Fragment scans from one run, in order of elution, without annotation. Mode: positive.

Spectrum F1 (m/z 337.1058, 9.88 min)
ms2 = {82.935: 7, 122.106: 9, 134.106: 13, 182.937: 12, 192.111: 8, 204.960: 13, 215.872: 4, 216.923: 8, 238.941: 6, 305.109: 12, 313.874: 9, 319.271: 6, 335.235: 10, 337.105: 100}

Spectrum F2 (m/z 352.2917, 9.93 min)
ms2 = {86.095: 7, 95.014: 11, 109.025: 6, 124.997: 20, 137.140: 8, 183.776: 7, 184.072: 100, 185.078: 6, 186.078: 7, 217.864: 7, 247.249: 8, 264.270: 86, 265.277: 25, 327.072: 6, 331.308: 16, 343.281: 33, 343.786: 18, 344.290: 12}

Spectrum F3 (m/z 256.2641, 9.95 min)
ms2 = {83.078: 4, 86.097: 7, 97.065: 5, 102.091: 4, 113.136: 6, 121.098: 6, 138.088: 5, 139.990: 4, 166.977: 4, 184.998: 7, 219.212: 4, 222.227: 4, 239.209: 6, 240.268: 4, 242.239: 6, 244.896: 4, 254.187: 4, 256.264: 100}

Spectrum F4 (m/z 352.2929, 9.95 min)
ms2 = {79.054: 5, 85.099: 4, 104.104: 4, 119.085: 5, 124.998: 19, 184.074: 100, 185.076: 9, 234.188: 7, 239.233: 12, 256.265: 6, 264.236: 4, 264.270: 91, 265.259: 7, 331.296: 14, 332.318: 5, 335.271: 4, 343.284: 22, 343.791: 7}

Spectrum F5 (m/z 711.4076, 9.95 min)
ms2 = {109.027: 3, 118.982: 4, 184.074: 14, 219.177: 4, 301.183: 4, 315.161: 4, 458.802: 4, 470.243: 4, 546.842: 4, 611.317: 5, 646.392: 4, 649.413: 5, 655.355: 9, 657.351: 4, 700.380: 5, 705.388: 5, 709.399: 5, 711.408: 100}

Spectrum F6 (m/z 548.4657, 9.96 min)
ms2 = {121.867: 2, 184.078: 6, 192.036: 2, 203.144: 3, 219.066: 3, 219.088: 3, 219.174: 35, 220.178: 9, 229.921: 4, 270.281: 38, 271.249: 3, 271.283: 5, 377.175: 3, 380.779: 3, 417.270: 3, 433.272: 3, 437.050: 3, 548.467: 100}

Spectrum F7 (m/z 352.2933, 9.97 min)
ms2 = {86.098: 4, 117.073: 4, 122.000: 5, 124.999: 12, 133.064: 4, 143.010: 5, 173.071: 4, 184.075: 100, 184.951: 4, 224.168: 6, 239.241: 6, 264.271: 65, 265.271: 14, 331.168: 5, 331.301: 6, 336.176: 5, 343.281: 14, 343.783: 8}

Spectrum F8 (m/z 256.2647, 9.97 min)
ms2 = {85.096: 4, 95.080: 5, 115.965: 5, 125.101: 10, 134.106: 5, 153.199: 5, 163.111: 5, 163.140: 10, 178.157: 4, 195.123: 6, 219.211: 10, 225.151: 5, 232.152: 7, 235.115: 6, 237.215: 7, 244.136: 7, 253.917: 8, 256.266: 100}

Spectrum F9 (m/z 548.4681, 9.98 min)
ms2 = {94.065: 1, 104.115: 1, 184.068: 2, 203.145: 3, 204.148: 1, 219.175: 30, 220.178: 4, 270.280: 34, 271.284: 4, 288.292: 3, 425.806: 1, 458.683: 1, 481.789: 1, 498.751: 1, 504.011: 1, 536.997: 1, 545.375: 2, 548.467: 100}

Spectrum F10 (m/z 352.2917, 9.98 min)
ms2 = {85.101: 5, 86.096: 5, 101.070: 3, 131.090: 4, 184.020: 5, 184.073: 100, 185.075: 4, 239.245: 3, 264.271: 66, 265.273: 7, 265.302: 3, 311.187: 4, 313.289: 6, 331.305: 8, 343.243: 3, 343.287: 27, 343.790: 7, 344.292: 6}

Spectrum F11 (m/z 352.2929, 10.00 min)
ms2 = {86.096: 8, 93.040: 4, 125.001: 4, 135.112: 5, 150.024: 3, 184.073: 100, 224.168: 4, 239.239: 5, 256.270: 5, 264.271: 80, 265.275: 8, 274.234: 3, 323.920: 4, 331.300: 6, 332.329: 4, 343.287: 36, 343.787: 10, 344.289: 6}

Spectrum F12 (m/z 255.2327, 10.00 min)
ms2 = {83.049: 44, 97.065: 33, 99.986: 47, 106.029: 40, 127.147: 42, 132.091: 53, 133.105: 33, 135.119: 38, 149.130: 100, 153.120: 51, 167.031: 36, 181.158: 35, 198.010: 40, 209.987: 38, 210.129: 91, 231.110: 56, 237.214: 91, 238.166: 35}

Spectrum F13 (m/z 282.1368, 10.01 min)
ms2 = {133.089: 12, 169.038: 11, 172.000: 10, 174.073: 14, 185.011: 13, 194.099: 14, 215.114: 38, 221.110: 12, 229.122: 38, 231.125: 12, 238.111: 11, 241.122: 12, 242.138: 15, 243.117: 16, 252.126: 100, 261.903: 13, 264.129: 8, 282.136: 52}

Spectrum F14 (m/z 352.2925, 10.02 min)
ms2 = {85.101: 5, 86.096: 6, 109.101: 4, 116.102: 4, 125.000: 13, 137.138: 4, 184.046: 8, 184.074: 100, 185.075: 5, 256.263: 4, 264.270: 50, 265.276: 14, 315.257: 4, 329.164: 5, 331.307: 4, 343.287: 27, 343.789: 22, 344.280: 6}

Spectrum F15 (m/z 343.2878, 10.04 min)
ms2 = {84.959: 11, 86.099: 10, 126.002: 10, 163.076: 16, 181.085: 7, 184.074: 100, 195.175: 9, 207.893: 10, 243.176: 9, 250.117: 11, 255.242: 9, 256.267: 11, 264.269: 61, 265.271: 9, 321.752: 12, 339.220: 14, 341.232: 11, 341.275: 20}

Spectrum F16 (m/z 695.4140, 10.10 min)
ms2 = {130.988: 2, 164.110: 3, 184.071: 7, 219.175: 3, 353.113: 3, 367.209: 2, 479.183: 2, 612.320: 4, 613.328: 4, 619.417: 3, 637.593: 3, 641.213: 3, 641.329: 5, 691.459: 4, 692.458: 3, 692.531: 3, 693.457: 2, 695.411: 100}

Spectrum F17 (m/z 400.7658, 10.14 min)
ms2 = {86.101: 24, 125.003: 13, 184.076: 100, 236.059: 12, 239.150: 15, 253.904: 16, 339.224: 13, 372.750: 11, 374.112: 12, 378.755: 14, 380.749: 27, 387.757: 18, 388.252: 18, 388.766: 13, 389.259: 85, 389.767: 20, 390.258: 30, 400.765: 36}

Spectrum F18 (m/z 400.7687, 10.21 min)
ms2 = {87.101: 11, 125.006: 13, 184.075: 68, 191.036: 11, 264.269: 19, 294.162: 14, 337.215: 19, 380.254: 35, 381.251: 18, 387.762: 15, 389.260: 100, 389.762: 50, 390.237: 19, 390.280: 12, 391.202: 12, 392.257: 11, 398.773: 32, 400.765: 27}

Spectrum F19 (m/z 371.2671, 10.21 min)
ms2 = {79.051: 9, 81.067: 10, 91.126: 6, 104.109: 7, 109.100: 6, 158.178: 9, 162.950: 6, 216.890: 7, 217.033: 7, 254.156: 9, 262.108: 7, 264.271: 20, 330.232: 6, 362.255: 7, 369.251: 14, 369.298: 100, 369.344: 6, 371.268: 77}

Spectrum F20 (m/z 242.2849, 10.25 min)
ms2 = {109.099: 10, 115.120: 4, 131.003: 7, 175.948: 9, 242.288: 100}

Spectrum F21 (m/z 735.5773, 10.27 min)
ms2 = {184.074: 31, 185.077: 6, 379.219: 3, 379.283: 100, 380.286: 22, 381.288: 3, 558.395: 3, 731.556: 2, 732.558: 7, 733.565: 2, 735.577: 2}

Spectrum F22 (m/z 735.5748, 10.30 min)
ms2 = {184.074: 35, 185.076: 3, 379.282: 100, 380.286: 26, 381.291: 2, 732.547: 7}

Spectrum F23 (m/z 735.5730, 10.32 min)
ms2 = {124.997: 3, 184.074: 61, 185.075: 7, 379.282: 100, 380.286: 20, 558.397: 4, 599.516: 4, 732.543: 12, 733.550: 3}

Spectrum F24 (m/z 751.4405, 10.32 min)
ms2 = {146.983: 3, 184.075: 28, 219.179: 5, 301.138: 2, 339.279: 2, 478.336: 2, 570.448: 2, 576.497: 2, 577.505: 3, 579.543: 2, 662.413: 2, 693.457: 4, 743.032: 2, 748.498: 2, 748.590: 11, 749.423: 6, 749.591: 7, 751.444: 100}

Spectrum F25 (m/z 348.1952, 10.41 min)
ms2 = {83.047: 5, 86.095: 4, 92.083: 4, 113.110: 6, 125.001: 4, 184.077: 14, 203.137: 10, 204.137: 4, 219.175: 60, 220.178: 15, 245.122: 6, 264.228: 4, 271.134: 4, 317.143: 8, 335.152: 17, 336.158: 13, 337.141: 4, 348.195: 100}

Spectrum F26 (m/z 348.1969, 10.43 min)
ms2 = {127.009: 15, 136.064: 11, 184.072: 14, 188.089: 8, 203.144: 12, 216.883: 9, 219.176: 62, 220.174: 26, 243.902: 9, 265.272: 10, 281.145: 11, 306.258: 17, 317.109: 17, 328.038: 12, 335.158: 48, 337.127: 10, 343.288: 12, 348.197: 100}

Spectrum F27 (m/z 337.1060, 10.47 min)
ms2 = {83.085: 6, 150.999: 8, 167.075: 6, 236.073: 7, 290.808: 5, 291.100: 11, 291.166: 10, 296.869: 10, 306.895: 5, 335.090: 4, 337.107: 100}

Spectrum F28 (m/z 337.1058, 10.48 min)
ms2 = {205.072: 8, 221.119: 9, 226.165: 7, 227.128: 4, 263.917: 4, 295.074: 6, 307.302: 8, 308.898: 8, 322.226: 4, 335.106: 9, 337.107: 100}

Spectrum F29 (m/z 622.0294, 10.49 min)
ms2 = {110.089: 3, 119.080: 3, 121.096: 3, 182.963: 3, 184.070: 4, 246.920: 7, 264.268: 3, 267.936: 8, 287.947: 4, 323.204: 3, 341.169: 3, 459.799: 3, 466.000: 3, 475.990: 5, 477.990: 8, 540.006: 10, 619.364: 7, 622.028: 100}

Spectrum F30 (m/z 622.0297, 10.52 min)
ms2 = {165.057: 3, 179.044: 4, 184.072: 10, 231.101: 4, 258.868: 3, 273.190: 3, 281.834: 3, 311.978: 4, 325.196: 3, 356.842: 3, 383.960: 4, 393.967: 7, 477.999: 5, 539.998: 6, 555.049: 3, 619.366: 12, 620.373: 4, 622.029: 100}

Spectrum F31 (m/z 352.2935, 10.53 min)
ms2 = {86.095: 5, 117.074: 5, 125.001: 10, 184.050: 4, 184.075: 100, 184.104: 3, 221.225: 5, 256.265: 12, 264.086: 3, 264.236: 4, 264.271: 49, 265.266: 8, 315.253: 5, 331.301: 4, 343.290: 20, 343.787: 9, 343.833: 4, 344.278: 5}

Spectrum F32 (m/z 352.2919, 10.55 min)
ms2 = {83.084: 3, 85.100: 8, 95.088: 4, 100.064: 4, 125.000: 5, 184.010: 5, 184.074: 100, 184.103: 4, 185.074: 7, 222.222: 4, 256.264: 8, 264.268: 70, 265.276: 6, 301.239: 5, 331.300: 8, 343.286: 34, 343.762: 4, 344.281: 3}

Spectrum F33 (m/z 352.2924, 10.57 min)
ms2 = {85.098: 6, 86.098: 6, 117.079: 3, 125.001: 10, 131.087: 5, 145.107: 3, 184.042: 6, 184.074: 100, 185.074: 3, 224.174: 3, 256.265: 7, 264.196: 3, 264.270: 56, 265.274: 9, 331.305: 6, 343.286: 18, 343.788: 5, 349.221: 3}

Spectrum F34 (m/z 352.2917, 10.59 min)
ms2 = {75.025: 3, 86.096: 7, 95.087: 4, 113.071: 3, 125.000: 15, 135.089: 6, 184.074: 100, 185.074: 5, 203.146: 3, 224.171: 3, 264.269: 83, 265.276: 9, 266.277: 4, 308.751: 3, 331.302: 11, 332.314: 3, 343.290: 22, 343.782: 4}

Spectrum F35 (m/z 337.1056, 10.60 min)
ms2 = {258.901: 9, 299.229: 4, 335.210: 7, 335.255: 10, 337.105: 100}

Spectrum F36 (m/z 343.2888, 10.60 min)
ms2 = {104.069: 7, 124.999: 15, 184.044: 5, 184.073: 100, 199.170: 5, 203.050: 4, 210.923: 8, 224.176: 4, 230.871: 4, 257.259: 10, 264.262: 27, 315.255: 8, 341.222: 15, 341.266: 7}

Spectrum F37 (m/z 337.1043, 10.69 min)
ms2 = {139.037: 6, 181.142: 8, 202.867: 7, 227.081: 6, 229.151: 5, 295.194: 5, 296.176: 10, 312.238: 5, 313.870: 8, 331.214: 7, 332.217: 5, 335.180: 5, 337.108: 100}

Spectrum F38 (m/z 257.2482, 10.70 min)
ms2 = {89.060: 30, 95.089: 17, 97.101: 15, 103.079: 15, 115.965: 10, 135.101: 12, 140.074: 12, 146.081: 12, 149.089: 11, 163.145: 11, 187.184: 22, 199.062: 11, 207.010: 22, 233.902: 14, 238.229: 11, 238.878: 11, 251.903: 10, 257.245: 100}

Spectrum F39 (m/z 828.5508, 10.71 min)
ms2 = {86.095: 4, 121.103: 4, 146.983: 32, 184.074: 100, 185.079: 7, 305.990: 8, 341.306: 4, 599.494: 6, 623.507: 9, 625.507: 5, 645.489: 28, 646.478: 13, 647.520: 6, 769.480: 15, 825.478: 9, 826.493: 5, 826.599: 5, 828.545: 51}

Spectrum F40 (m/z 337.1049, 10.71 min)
ms2 = {119.069: 6, 151.093: 5, 165.085: 4, 189.041: 5, 190.002: 5, 201.890: 7, 267.866: 6, 294.275: 5, 294.916: 4, 312.002: 6, 331.186: 6, 332.213: 5, 335.133: 4, 335.227: 5, 337.108: 100}

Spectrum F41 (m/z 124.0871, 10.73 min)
ms2 = {123.055: 100, 123.973: 11, 124.038: 6, 124.088: 80}

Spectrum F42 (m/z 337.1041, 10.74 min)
ms2 = {162.909: 8, 179.082: 8, 218.900: 6, 231.023: 9, 233.025: 6, 275.927: 8, 285.969: 7, 295.195: 4, 308.862: 4, 331.205: 8, 332.898: 9, 333.025: 7, 335.188: 4, 335.222: 11, 337.104: 100}

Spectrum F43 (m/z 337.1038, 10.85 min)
ms2 = {86.092: 5, 169.014: 4, 169.195: 6, 174.995: 7, 185.016: 3, 186.885: 5, 189.003: 4, 307.047: 6, 317.294: 4, 321.104: 4, 321.311: 4, 335.218: 6, 337.105: 100}

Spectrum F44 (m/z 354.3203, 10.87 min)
ms2 = {101.040: 8, 123.102: 8, 125.000: 16, 131.092: 13, 149.095: 7, 184.073: 100, 256.266: 10, 264.063: 7, 264.269: 43, 265.266: 14, 279.244: 8, 313.304: 14, 315.258: 8, 331.305: 38, 332.305: 13, 343.291: 12, 343.791: 10, 354.325: 13}

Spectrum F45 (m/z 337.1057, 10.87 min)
ms2 = {81.068: 6, 97.100: 9, 125.090: 6, 188.007: 8, 189.004: 5, 191.098: 5, 203.014: 7, 208.874: 7, 245.065: 6, 250.273: 7, 299.015: 6, 303.303: 10, 308.895: 7, 332.956: 3, 335.230: 8, 337.108: 100}

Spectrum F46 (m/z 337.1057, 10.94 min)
ms2 = {117.959: 7, 123.116: 8, 260.188: 7, 276.929: 4, 302.873: 7, 310.848: 8, 337.106: 100}

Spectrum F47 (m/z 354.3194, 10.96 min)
ms2 = {77.008: 11, 81.067: 7, 93.033: 7, 117.093: 9, 118.072: 7, 126.004: 7, 131.079: 6, 135.086: 6, 184.073: 100, 185.076: 9, 264.224: 7, 264.269: 35, 265.271: 6, 287.283: 6, 293.113: 6, 331.308: 32, 343.282: 7, 354.318: 46}

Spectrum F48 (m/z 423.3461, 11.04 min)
ms2 = {117.049: 4, 125.000: 4, 168.038: 4, 169.046: 4, 184.073: 16, 187.028: 4, 239.055: 4, 296.076: 4, 298.260: 4, 324.278: 5, 333.189: 4, 361.189: 4, 363.009: 5, 371.749: 4, 389.249: 4, 391.242: 4, 421.253: 5, 423.343: 100}

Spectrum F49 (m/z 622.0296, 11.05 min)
ms2 = {147.117: 5, 184.072: 6, 210.931: 3, 246.922: 4, 274.089: 4, 284.069: 3, 289.950: 4, 333.001: 3, 413.988: 4, 455.982: 3, 478.324: 4, 540.004: 12, 540.216: 3, 581.736: 4, 605.368: 3, 619.366: 15, 620.382: 5, 622.029: 100}

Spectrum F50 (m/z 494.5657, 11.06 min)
ms2 = {87.042: 2, 97.088: 3, 140.924: 3, 154.132: 2, 184.076: 6, 195.069: 2, 242.292: 2, 249.253: 2, 258.104: 2, 270.318: 4, 330.113: 2, 360.032: 2, 379.122: 2, 387.728: 2, 405.310: 2, 451.111: 2, 478.828: 3, 494.567: 100}

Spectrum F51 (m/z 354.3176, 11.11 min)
ms2 = {85.103: 8, 86.105: 7, 95.017: 8, 124.997: 7, 135.086: 11, 184.074: 100, 186.142: 11, 209.185: 9, 248.939: 7, 264.270: 66, 309.253: 7, 331.310: 44, 332.307: 23, 343.285: 21, 343.781: 11, 344.297: 11, 350.321: 10, 354.320: 21}

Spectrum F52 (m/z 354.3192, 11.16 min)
ms2 = {75.025: 7, 77.004: 14, 95.085: 7, 115.964: 7, 117.075: 9, 125.003: 11, 132.090: 9, 149.106: 10, 184.073: 100, 204.130: 8, 264.268: 38, 265.268: 10, 295.286: 9, 313.297: 8, 331.295: 20, 332.307: 17, 343.289: 29, 354.322: 60}

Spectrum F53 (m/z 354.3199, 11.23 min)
ms2 = {75.012: 10, 95.013: 17, 97.104: 10, 124.997: 13, 147.080: 13, 163.118: 16, 184.076: 79, 185.074: 15, 186.080: 11, 239.227: 9, 247.215: 11, 264.271: 100, 265.271: 18, 313.286: 13, 331.305: 67, 343.279: 18, 343.789: 16, 354.323: 75}

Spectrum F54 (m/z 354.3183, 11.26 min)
ms2 = {83.088: 10, 93.036: 9, 95.081: 9, 117.073: 28, 125.003: 26, 131.088: 19, 147.083: 15, 165.089: 10, 184.073: 100, 225.162: 12, 230.139: 12, 253.285: 14, 264.270: 100, 265.269: 24, 331.308: 51, 332.312: 15, 343.289: 10, 354.317: 37}

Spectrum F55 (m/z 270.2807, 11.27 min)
ms2 = {122.087: 9, 181.121: 4, 268.268: 10, 270.280: 100}

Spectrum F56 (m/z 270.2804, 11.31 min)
ms2 = {83.085: 7, 95.082: 5, 144.077: 7, 216.090: 6, 241.155: 6, 253.153: 4, 270.279: 100}

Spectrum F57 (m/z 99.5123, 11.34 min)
ms2 = {97.011: 53, 97.509: 100, 99.510: 52}

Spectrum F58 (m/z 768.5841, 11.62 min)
ms2 = {146.982: 6, 184.073: 100, 185.076: 8, 341.310: 4, 563.549: 5, 564.537: 2, 624.500: 3, 625.477: 4, 625.523: 17, 626.526: 6, 627.523: 5, 709.517: 8, 710.519: 6, 764.616: 3, 765.527: 3, 766.463: 2, 766.533: 17, 768.592: 39}

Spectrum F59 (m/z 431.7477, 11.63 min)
ms2 = {86.094: 57, 124.999: 77, 153.992: 60, 155.998: 53, 156.993: 60, 163.008: 70, 170.997: 100, 174.989: 99, 181.024: 49, 191.006: 54, 191.044: 70, 205.014: 63, 245.010: 49, 273.038: 47, 290.149: 49, 382.178: 93, 429.292: 52, 431.746: 61}

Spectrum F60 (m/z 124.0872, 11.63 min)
ms2 = {80.049: 7, 124.088: 100}

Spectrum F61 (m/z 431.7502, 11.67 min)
ms2 = {86.096: 40, 124.997: 19, 130.998: 20, 153.991: 21, 163.013: 26, 167.006: 21, 179.015: 29, 181.026: 22, 184.076: 100, 189.005: 32, 204.009: 25, 209.011: 19, 209.047: 24, 215.020: 28, 277.064: 23, 382.180: 47, 388.178: 23, 419.258: 38}

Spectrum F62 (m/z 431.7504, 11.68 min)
ms2 = {86.097: 100, 124.999: 34, 137.988: 24, 140.981: 29, 156.992: 26, 163.014: 36, 176.996: 25, 181.013: 33, 184.075: 96, 189.007: 37, 213.018: 33, 229.040: 27, 230.025: 32, 255.017: 24, 273.018: 30, 382.167: 44, 419.258: 57, 431.749: 48}

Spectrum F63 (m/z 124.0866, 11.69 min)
ms2 = {80.049: 7, 124.085: 100}

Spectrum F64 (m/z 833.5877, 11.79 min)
ms2 = {86.095: 3, 125.000: 4, 146.982: 6, 184.074: 100, 185.077: 5, 624.508: 3, 646.490: 9, 647.491: 5, 649.522: 3, 770.476: 9, 771.484: 4, 829.555: 22, 830.559: 14, 831.563: 4, 833.586: 15}

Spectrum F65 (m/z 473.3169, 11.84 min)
ms2 = {153.931: 4, 173.035: 4, 184.071: 5, 249.068: 51, 250.071: 4, 305.132: 46, 306.136: 7, 341.310: 3, 361.146: 4, 361.195: 89, 362.196: 33, 363.215: 8, 364.203: 3, 417.155: 3, 417.260: 53, 418.260: 3, 471.334: 8, 473.320: 100}

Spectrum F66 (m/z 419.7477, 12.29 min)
ms2 = {86.098: 21, 125.000: 20, 127.149: 17, 140.984: 12, 149.025: 24, 153.023: 13, 177.020: 13, 179.012: 14, 184.075: 100, 185.012: 17, 189.007: 17, 223.023: 14, 241.036: 13, 248.082: 13, 358.170: 15, 361.167: 59, 363.161: 17, 385.702: 19}

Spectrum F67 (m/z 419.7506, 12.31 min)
ms2 = {86.095: 38, 125.000: 39, 127.146: 76, 128.149: 23, 140.988: 26, 149.027: 50, 155.002: 26, 163.016: 32, 184.074: 100, 229.040: 28, 249.042: 35, 251.058: 27, 265.073: 27, 285.974: 22, 361.171: 82, 363.166: 44, 368.280: 22, 405.335: 24}

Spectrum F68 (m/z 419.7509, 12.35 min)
ms2 = {85.099: 36, 132.986: 21, 149.024: 100, 150.024: 26, 156.999: 20, 159.144: 20, 184.073: 86, 189.004: 38, 196.985: 22, 207.075: 31, 240.241: 24, 263.058: 30, 283.270: 20, 331.668: 25, 345.195: 24, 358.164: 21, 361.164: 99, 363.156: 31}

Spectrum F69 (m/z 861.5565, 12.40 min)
ms2 = {146.979: 10, 184.073: 100, 219.178: 12, 415.176: 17, 441.300: 24, 471.237: 21, 472.244: 12, 527.298: 21, 599.496: 8, 603.534: 8, 637.303: 8, 693.373: 9, 731.402: 8, 749.432: 17, 857.580: 10, 858.541: 8, 858.605: 15, 859.625: 61}

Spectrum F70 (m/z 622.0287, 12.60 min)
ms2 = {87.045: 8, 99.078: 3, 100.042: 3, 119.085: 3, 135.076: 3, 235.169: 4, 246.919: 3, 247.932: 3, 262.256: 7, 339.276: 3, 371.970: 6, 393.985: 3, 452.762: 4, 514.246: 5, 618.401: 5, 619.367: 21, 620.372: 13, 622.029: 100}

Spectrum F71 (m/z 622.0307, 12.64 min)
ms2 = {87.041: 6, 167.998: 5, 212.916: 5, 227.928: 4, 252.929: 4, 265.946: 4, 287.946: 7, 331.953: 6, 338.345: 7, 340.324: 4, 393.963: 4, 441.318: 4, 573.360: 6, 586.016: 4, 602.585: 6, 619.373: 36, 620.375: 13, 622.029: 100}

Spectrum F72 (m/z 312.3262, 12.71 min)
ms2 = {104.988: 8, 171.033: 6, 179.038: 5, 199.028: 5, 208.177: 6, 236.849: 10, 268.298: 4, 270.269: 5, 271.266: 5, 271.286: 5, 310.312: 25, 312.324: 100}

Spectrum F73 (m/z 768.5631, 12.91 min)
ms2 = {87.045: 5, 146.982: 7, 184.073: 100, 185.078: 7, 341.309: 8, 563.547: 5, 597.494: 5, 623.499: 5, 624.509: 7, 627.534: 31, 628.542: 17, 709.506: 8, 754.532: 5, 758.565: 15, 759.564: 5, 766.534: 5, 766.584: 6, 768.557: 31}

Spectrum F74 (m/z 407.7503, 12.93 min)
ms2 = {86.095: 29, 95.085: 16, 153.018: 16, 159.030: 16, 162.990: 19, 169.013: 19, 184.072: 46, 189.004: 19, 206.024: 15, 219.074: 18, 337.169: 100, 338.176: 31, 339.170: 35, 365.254: 15, 387.258: 18, 397.338: 15, 397.834: 16, 405.176: 22}

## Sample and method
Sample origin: Mus musculus
MS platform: Bruker impact HD (Q-TOF)
Sample: material: fetal liver; time: embryonic day 17.5
Project: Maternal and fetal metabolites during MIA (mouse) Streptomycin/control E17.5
